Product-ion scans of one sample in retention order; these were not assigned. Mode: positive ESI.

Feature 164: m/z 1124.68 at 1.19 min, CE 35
No.,m/z (Th),rel. int. %
1,1066.56,100
2,1065.63,58
3,1106.57,27
4,1105.64,13
5,995.51,10
6,1038.56,6
7,1067.59,5
8,994.50,5
9,1096.64,4
10,864.46,3
11,949.59,3
12,863.44,3
13,1037.58,2
14,1107.59,2

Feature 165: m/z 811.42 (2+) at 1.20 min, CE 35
No.,m/z (Th),rel. int. %
1,736.61,100
2,680.49,61
3,679.71,32
4,666.10,26
5,1164.45,19
6,1165.44,19
7,737.44,18
8,788.13,15
9,722.97,15
10,793.28,10
11,1221.47,10
12,1065.42,9
13,1222.50,9
14,722.33,7

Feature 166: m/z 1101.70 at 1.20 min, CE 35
No.,m/z (Th),rel. int. %
1,665.27,100
2,647.28,25
3,1083.47,25
4,485.22,16
5,1043.33,14
6,607.29,10
7,486.25,8
8,339.25,7
9,504.23,7
10,892.11,6
11,988.44,4
12,745.22,3
13,536.29,3
14,834.31,2

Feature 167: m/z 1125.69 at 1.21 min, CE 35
No.,m/z (Th),rel. int. %
1,1067.48,100
2,1107.58,25
3,1068.54,6
4,996.45,6
5,1039.65,4
6,1097.54,4
7,1065.93,2

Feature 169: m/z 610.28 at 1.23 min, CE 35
No.,m/z (Th),rel. int. %
1,448.18,100
2,397.24,79
3,449.18,19
4,577.25,19
5,398.26,18
6,195.11,15
7,436.06,13
8,365.27,13
9,368.23,9
10,236.19,8
11,578.23,7
12,366.27,5
13,174.14,3
14,592.22,3

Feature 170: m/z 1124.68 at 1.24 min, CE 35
No.,m/z (Th),rel. int. %
1,1065.70,100
2,1066.58,92
3,1106.56,28
4,1105.58,21
5,994.61,8
6,1038.56,7
7,995.55,7
8,1067.68,5
9,1037.55,5
10,863.36,4
11,1096.71,4
12,864.46,3
13,1095.57,3
14,949.58,2

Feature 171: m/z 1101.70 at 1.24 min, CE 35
No.,m/z (Th),rel. int. %
1,665.22,100
2,1043.21,27
3,647.25,25
4,1083.51,21
5,485.31,16
6,607.24,13
7,486.30,8
8,892.26,7
9,504.27,7
10,339.26,7
11,891.35,4
12,745.35,4
13,514.09,4
14,536.24,4

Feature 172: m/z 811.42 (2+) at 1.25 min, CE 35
No.,m/z (Th),rel. int. %
1,736.55,100
2,680.44,50
3,679.75,32
4,666.11,24
5,737.44,23
6,1164.46,21
7,722.61,20
8,1165.44,16
9,788.47,12
10,1221.47,12
11,1222.38,9
12,1065.44,9
13,787.83,9
14,793.30,8

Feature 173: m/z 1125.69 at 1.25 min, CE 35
No.,m/z (Th),rel. int. %
1,1067.57,100
2,1066.72,37
3,1107.53,32
4,996.55,9
5,1065.83,7
6,1039.52,7
7,1068.65,7
8,1106.48,6
9,1097.63,4
10,995.49,4
11,865.46,3
12,1063.51,3

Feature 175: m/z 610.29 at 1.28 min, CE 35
No.,m/z (Th),rel. int. %
1,448.14,100
2,397.24,80
3,449.18,24
4,398.20,22
5,577.21,19
6,195.16,17
7,436.07,15
8,365.27,13
9,368.12,9
10,236.19,8
11,578.21,8
12,366.30,5
13,174.17,4
14,224.05,3

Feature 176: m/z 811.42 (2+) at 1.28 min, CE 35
No.,m/z (Th),rel. int. %
1,736.60,100
2,679.96,48
3,680.61,32
4,666.26,25
5,1164.50,22
6,722.73,19
7,788.11,15
8,1165.49,13
9,1221.49,12
10,1065.45,10
11,737.47,9
12,1222.52,8
13,793.40,5
14,1066.48,5

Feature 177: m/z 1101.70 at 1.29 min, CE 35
No.,m/z (Th),rel. int. %
1,665.23,100
2,647.24,27
3,1083.47,19
4,485.26,18
5,1043.29,18
6,607.15,8
7,486.29,7
8,891.51,7
9,339.24,6
10,514.16,6
11,391.30,5
12,504.05,4
13,892.44,4
14,970.48,4

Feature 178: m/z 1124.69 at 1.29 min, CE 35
No.,m/z (Th),rel. int. %
1,1066.53,100
2,1065.56,50
3,1106.61,27
4,1105.56,12
5,995.54,9
6,1067.61,8
7,1038.57,6
8,994.44,5
9,864.52,4
10,1096.60,3
11,1037.51,3
12,863.41,3
13,1062.63,2
14,949.51,2

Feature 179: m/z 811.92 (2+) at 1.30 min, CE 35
No.,m/z (Th),rel. int. %
1,737.43,100
2,736.69,73
3,680.15,54
4,680.76,38
5,1165.45,23
6,666.16,21
7,723.52,20
8,788.96,18
9,1166.41,17
10,681.38,14
11,722.73,13
12,1222.50,13
13,666.86,12
14,1066.42,12

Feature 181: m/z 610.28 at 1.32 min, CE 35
No.,m/z (Th),rel. int. %
1,448.14,100
2,397.19,84
3,398.23,35
4,449.25,32
5,195.15,17
6,577.20,15
7,436.13,14
8,365.37,10
9,578.30,10
10,368.28,8
11,366.30,6
12,236.18,5
13,174.23,4
14,369.27,3

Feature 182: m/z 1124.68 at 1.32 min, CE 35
No.,m/z (Th),rel. int. %
1,1066.56,100
2,1065.55,61
3,1106.56,27
4,1105.59,13
5,995.53,9
6,1038.56,6
7,994.51,6
8,1067.66,6
9,864.43,4
10,863.36,3
11,1096.52,3
12,1037.54,3
13,898.49,2
14,949.50,2

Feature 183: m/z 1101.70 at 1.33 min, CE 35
No.,m/z (Th),rel. int. %
1,665.23,100
2,647.29,26
3,1043.33,22
4,485.25,16
5,1083.39,16
6,486.22,11
7,607.20,9
8,892.23,6
9,339.14,5
10,504.11,5
11,391.27,4
12,598.18,3
13,637.40,3
14,745.15,3

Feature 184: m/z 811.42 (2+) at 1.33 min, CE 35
No.,m/z (Th),rel. int. %
1,736.59,100
2,680.02,60
3,666.08,21
4,680.90,19
5,1164.44,17
6,737.43,16
7,1165.44,16
8,723.01,15
9,788.46,10
10,1221.49,10
11,1222.49,9
12,793.17,7
13,1065.35,7
14,722.29,6

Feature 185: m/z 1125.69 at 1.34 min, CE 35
No.,m/z (Th),rel. int. %
1,1067.52,100
2,1066.58,47
3,1107.60,28
4,1106.63,11
5,1065.94,10
6,1068.56,7
7,1039.67,7
8,996.61,7
9,995.53,6
10,1097.65,4
11,865.57,3
12,864.50,3
13,1038.82,2
14,1108.68,2

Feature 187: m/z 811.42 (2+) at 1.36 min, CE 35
No.,m/z (Th),rel. int. %
1,736.97,100
2,680.02,89
3,736.24,71
4,1164.42,27
5,722.61,25
6,787.96,23
7,680.92,21
8,666.50,20
9,665.75,20
10,1165.46,18
11,1221.48,14
12,1065.38,13
13,1222.50,12
14,793.17,11

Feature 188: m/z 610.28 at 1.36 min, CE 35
No.,m/z (Th),rel. int. %
1,448.20,100
2,397.21,76
3,449.29,21
4,398.18,19
5,577.20,18
6,195.13,15
7,436.09,13
8,365.18,12
9,368.20,9
10,236.17,7
11,578.30,7
12,366.21,4
13,592.28,3
14,174.23,3

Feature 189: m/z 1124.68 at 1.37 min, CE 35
No.,m/z (Th),rel. int. %
1,1066.55,100
2,1065.53,88
3,1106.56,26
4,1105.54,20
5,995.56,9
6,994.55,8
7,1038.60,6
8,1067.58,5
9,1037.56,5
10,863.49,4
11,864.45,4
12,1096.67,3
13,1095.54,2
14,949.62,2

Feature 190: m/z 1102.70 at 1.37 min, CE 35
No.,m/z (Th),rel. int. %
1,666.32,100
2,665.27,72
3,1084.42,37
4,1044.36,29
5,648.30,25
6,647.13,19
7,486.24,15
8,485.30,14
9,607.18,13
10,893.35,12
11,487.07,10
12,989.16,8
13,971.31,8
14,608.32,8

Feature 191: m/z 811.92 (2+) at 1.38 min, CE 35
No.,m/z (Th),rel. int. %
1,736.94,100
2,680.18,49
3,680.98,22
4,1165.46,19
5,722.97,19
6,666.28,16
7,788.56,15
8,1222.44,10
9,1166.46,7
10,1066.36,7
11,1164.42,7
12,737.93,7
13,728.05,7
14,794.05,7

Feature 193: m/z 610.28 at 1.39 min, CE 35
No.,m/z (Th),rel. int. %
1,448.19,100
2,397.20,79
3,449.19,23
4,398.21,20
5,577.19,16
6,195.08,15
7,365.19,12
8,436.15,12
9,368.20,10
10,236.16,7
11,578.28,7
12,366.23,5
13,592.18,3
14,224.13,3

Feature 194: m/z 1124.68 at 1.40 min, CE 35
No.,m/z (Th),rel. int. %
1,1066.60,100
2,1065.76,54
3,1106.56,28
4,995.51,10
5,1105.55,9
6,1067.53,8
7,1038.55,6
8,994.52,4
9,864.48,3
10,1096.64,3
11,863.69,3
12,1062.66,3
13,949.59,2

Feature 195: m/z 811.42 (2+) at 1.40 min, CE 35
No.,m/z (Th),rel. int. %
1,736.91,100
2,680.08,93
3,736.26,55
4,666.17,33
5,1165.47,27
6,1164.42,26
7,722.64,21
8,681.05,20
9,727.70,15
10,1221.55,13
11,1222.49,13
12,788.48,12
13,1065.39,12
14,793.11,11

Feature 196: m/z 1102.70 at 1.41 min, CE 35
No.,m/z (Th),rel. int. %
1,666.22,100
2,665.18,61
3,1084.43,49
4,1044.23,37
5,648.31,32
6,486.23,25
7,647.25,22
8,485.17,19
9,608.21,16
10,487.28,11
11,892.43,10
12,338.99,9
13,504.26,8
14,606.95,7

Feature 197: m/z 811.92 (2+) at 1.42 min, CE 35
No.,m/z (Th),rel. int. %
1,736.76,100
2,737.45,86
3,680.16,73
4,680.97,50
5,723.01,28
6,1165.45,25
7,666.20,22
8,788.93,19
9,666.97,17
10,1166.51,17
11,1222.56,16
12,1164.59,15
13,793.66,14
14,1066.40,12

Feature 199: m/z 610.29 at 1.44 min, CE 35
No.,m/z (Th),rel. int. %
1,448.20,100
2,397.18,79
3,449.20,25
4,398.28,19
5,577.20,16
6,436.11,15
7,195.09,15
8,365.23,12
9,368.16,10
10,578.27,8
11,236.16,6
12,366.24,3
13,592.16,3
14,437.18,3

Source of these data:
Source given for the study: Spinacia oleracea
Mass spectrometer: LTQ-FT (Thermo Fisher Scientific)
Run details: cultivar: Kurohaminstarland; organism: Spinacia oleracea; tissue: leaf; treatment: UV cut film
Repository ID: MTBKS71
